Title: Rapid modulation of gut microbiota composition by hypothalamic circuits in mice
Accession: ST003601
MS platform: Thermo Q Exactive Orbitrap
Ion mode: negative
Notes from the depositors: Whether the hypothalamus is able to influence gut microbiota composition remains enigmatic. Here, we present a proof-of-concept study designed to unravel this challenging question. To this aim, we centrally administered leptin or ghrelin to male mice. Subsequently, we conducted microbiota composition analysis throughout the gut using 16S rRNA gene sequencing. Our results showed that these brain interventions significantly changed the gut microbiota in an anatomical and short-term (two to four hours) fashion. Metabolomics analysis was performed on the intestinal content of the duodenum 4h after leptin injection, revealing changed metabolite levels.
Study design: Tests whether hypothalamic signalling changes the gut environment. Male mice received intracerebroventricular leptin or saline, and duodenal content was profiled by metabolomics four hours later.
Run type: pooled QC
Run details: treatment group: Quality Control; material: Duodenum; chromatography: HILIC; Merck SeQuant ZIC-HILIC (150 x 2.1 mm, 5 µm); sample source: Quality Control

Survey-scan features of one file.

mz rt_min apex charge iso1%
170.8342 22.40 1.9e5 - -
168.8372 22.40 1.2e5 - -
182.9808 22.40 1.0e5 - -
90.9858 22.40 8.3e4 - -
145.9509 22.40 7.7e4 - -
195.8558 22.40 7.4e4 - -
265.9505 22.40 6.5e4 - -
91.9909 22.40 6.2e4 - -
260.9155 22.40 4.3e4 - -
73.0296 22.40 3.6e4 - -
199.8504 22.46 5.2e4 - -
265.8771 22.46 4.2e4 - -
302.9419 22.46 3.4e4 - -
90.9822 22.51 3.2e5 - -
197.8528 22.51 7.9e4 - -
174.8299 22.51 4.4e4 - -
264.9342 22.51 3.0e4 - -
182.9238 22.51 2.5e4 - -
173.0941 22.56 4.6e4 - -
213.9172 22.56 3.8e4 - -
156.0675 22.56 3.8e4 - -
88.9885 22.62 4.4e4 - -
90.9813 22.67 4.5e5 - -
228.9991 22.67 2.0e5 - -
258.9156 22.67 1.5e5 - -
115.0050 22.67 6.3e4 - -
128.8792 22.67 4.3e4 - -
185.8460 22.67 4.2e4 - -
190.9293 22.72 6.7e5 - -
91.0269 22.72 3.1e5 - -
275.9059 22.72 7.8e4 - -
115.0413 22.72 7.1e4 - -
137.0367 22.72 4.4e4 - -
216.8846 22.72 4.2e4 - -
269.0878 22.72 3.8e4 - -
192.0343 22.72 3.3e4 - -
146.9841 22.78 8.9e4 - -
113.0563 22.78 5.5e4 - -
136.9110 22.78 4.4e4 - -
195.9066 22.78 3.8e4 - -
139.0047 22.78 3.0e4 - -
162.8949 22.83 3.2e4 - -
158.9796 22.88 8.6e4 - -
94.9725 22.88 7.1e4 - -
92.0351 22.94 9.0e4 - -
192.0675 22.94 4.1e4 - -
156.0676 22.94 4.0e4 - -
255.9219 22.94 3.3e4 - -
153.9010 22.94 3.1e4 - -
116.9084 22.99 5.5e4 - -
91.0269 23.04 4.3e5 - -
197.8085 23.04 1.5e5 - -
141.0318 23.04 4.9e4 - -
118.9052 23.10 4.1e4 - -
327.0946 23.10 3.1e4 - -
159.9873 23.15 5.0e4 - -
295.2279 23.15 3.6e4 - -
221.9032 23.15 2.7e4 - -
346.0556 23.15 2.5e4 - -
91.0278 23.20 4.8e5 - -
90.9804 23.20 4.0e5 - -
146.9730 23.20 6.7e4 - -
238.9319 23.26 5.4e4 - -
219.0151 23.26 4.7e4 - -
259.9334 23.26 3.6e4 - -
185.0575 23.26 3.5e4 - -
299.9309 23.26 3.4e4 - -
163.0411 23.26 3.2e4 - -
143.0362 23.26 3.0e4 - -
180.9739 23.31 2.2e5 - -
224.9997 23.31 9.6e4 - -
146.9609 23.31 6.6e4 - -
164.9283 23.31 5.5e4 - -
115.0161 23.31 5.3e4 - -
132.0314 23.31 4.4e4 - -
90.9814 23.37 4.2e5 - -
96.9610 23.37 8.0e4 - -
236.9535 23.37 4.2e4 - -
187.9352 23.37 4.0e4 - -
98.0256 23.42 5.2e4 - -
170.9453 23.47 5.9e4 - -
130.9934 23.47 5.4e4 - -
178.9213 23.47 4.8e4 - -
162.9835 23.47 4.4e4 - -
177.9064 23.47 4.3e4 - -
269.0881 23.47 3.9e4 - -
88.9886 23.53 4.8e4 - -
138.8613 23.53 3.2e4 - -
136.9110 23.58 4.3e4 - -
181.0727 23.58 3.6e4 - -
172.9421 23.58 3.3e4 - -
68.9958 23.64 3.0e5 - -
327.2331 23.64 5.2e4 - -
112.0416 23.64 4.7e4 - -
239.0774 23.64 4.5e4 - -
116.9084 23.64 3.4e4 - -
114.9911 23.69 4.5e4 - -
191.8630 23.74 5.3e4 - -
192.9456 23.74 3.7e4 - -
255.9216 23.74 3.5e4 - -
68.9958 23.85 3.4e5 - -
277.9063 23.85 6.5e4 - -
244.8964 23.85 4.0e4 - -
159.0674 23.85 3.9e4 - -
243.0095 23.85 2.7e4 - -
192.9295 23.90 4.5e5 - -
194.9250 23.90 2.1e5 - -
127.0161 23.90 1.4e5 - -
209.9196 23.90 1.3e5 - -
182.9977 23.90 1.1e5 - -
228.9047 23.90 9.4e4 - -
190.9502 23.90 6.2e4 - -
163.9146 23.90 4.6e4 - -
172.8312 23.90 3.6e4 - -
292.9864 23.90 3.2e4 - -
245.8948 23.96 7.5e5 - -
226.9096 23.96 2.3e5 - -
146.9245 23.96 1.6e5 - -
260.9161 23.96 1.2e5 - -
209.0674 23.96 1.2e5 - -
90.9861 23.96 9.7e4 - -
102.9346 23.96 6.1e4 - -
201.1252 23.96 5.7e4 - -
262.9115 23.96 5.4e4 - -
185.0938 23.96 4.6e4 - -
197.0675 23.96 4.5e4 - -
196.9219 23.96 3.8e4 - -
193.8547 23.96 3.2e4 - -
247.8923 24.01 1.3e5 - -
148.9198 24.01 6.7e4 - -
270.9353 24.01 5.1e4 - -
132.0314 24.01 4.8e4 - -
246.8946 24.01 4.6e4 - -
401.2911 24.01 4.3e4 - -
177.0414 24.01 3.5e4 - -
90.9976 24.07 1.7e5 - -
182.9804 24.07 8.7e4 - -
94.0121 24.07 7.6e4 - -
328.9038 24.07 5.4e4 - -
189.8707 24.07 3.5e4 - -
160.0626 24.07 2.5e4 - -
88.0045 24.12 5.2e4 - -
128.8792 24.12 3.8e4 - -
91.0273 24.17 4.2e5 - -
117.0571 24.17 7.1e4 - -
130.9934 24.17 3.7e4 - -
155.8754 24.23 3.9e4 - -
241.9894 24.23 3.2e4 - -
173.9665 24.28 3.9e4 - -
317.8302 24.28 3.4e4 - -
467.3016 24.28 3.2e4 - -
68.9958 24.33 3.5e5 - -
172.9422 24.33 4.3e4 - -
164.9282 24.33 3.7e4 - -
73.9707 24.33 3.6e4 - -
259.9337 24.33 2.7e4 - -
91.0272 24.39 3.6e5 - -
91.0143 24.39 1.8e5 - -
123.0627 24.39 5.4e4 - -
325.2387 24.39 3.9e4 - -
132.0679 24.39 3.4e4 - -
136.0357 24.49 6.6e4 - -
217.8779 24.49 4.5e4 - -
142.0520 24.55 1.5e5 - -
199.8056 24.55 6.7e4 - -
140.0365 24.55 5.1e4 - -
192.0674 24.55 5.0e4 - -
181.0376 24.55 4.8e4 - -
84.9437 24.55 4.7e4 - -
156.0676 24.55 3.9e4 - -
201.1250 24.55 3.9e4 - -
143.0362 24.55 3.7e4 - -
181.0727 24.55 3.4e4 - -
102.0205 24.60 2.2e5 - -
116.0366 24.60 1.8e5 - -
187.1095 24.60 6.5e4 - -
144.0677 24.60 6.4e4 - -
159.0786 24.60 5.5e4 - -
147.0310 24.60 5.0e4 - -
220.9627 24.60 3.7e4 - -
159.0674 24.60 3.7e4 - -
98.0256 24.65 3.7e4 - -
152.9970 24.65 3.7e4 - -
213.9113 24.71 6.0e4 - -
90.9940 24.76 1.6e5 - -
299.9308 24.76 4.0e4 - -
242.9435 24.76 3.8e4 - -
130.9934 24.76 3.6e4 - -
311.2230 24.76 2.6e4 - -
211.9469 24.82 2.9e4 - -
219.0149 24.87 3.9e4 - -
68.9958 24.92 3.9e5 - -
92.9754 24.92 1.7e5 - -
96.9611 24.92 5.3e4 - -
374.8798 24.92 5.2e4 - -
310.9317 24.92 3.8e4 - -
162.0781 24.92 2.7e4 - -
91.0222 24.98 7.9e4 - -
292.8961 24.98 5.8e4 - -
194.0829 24.98 5.1e4 - -
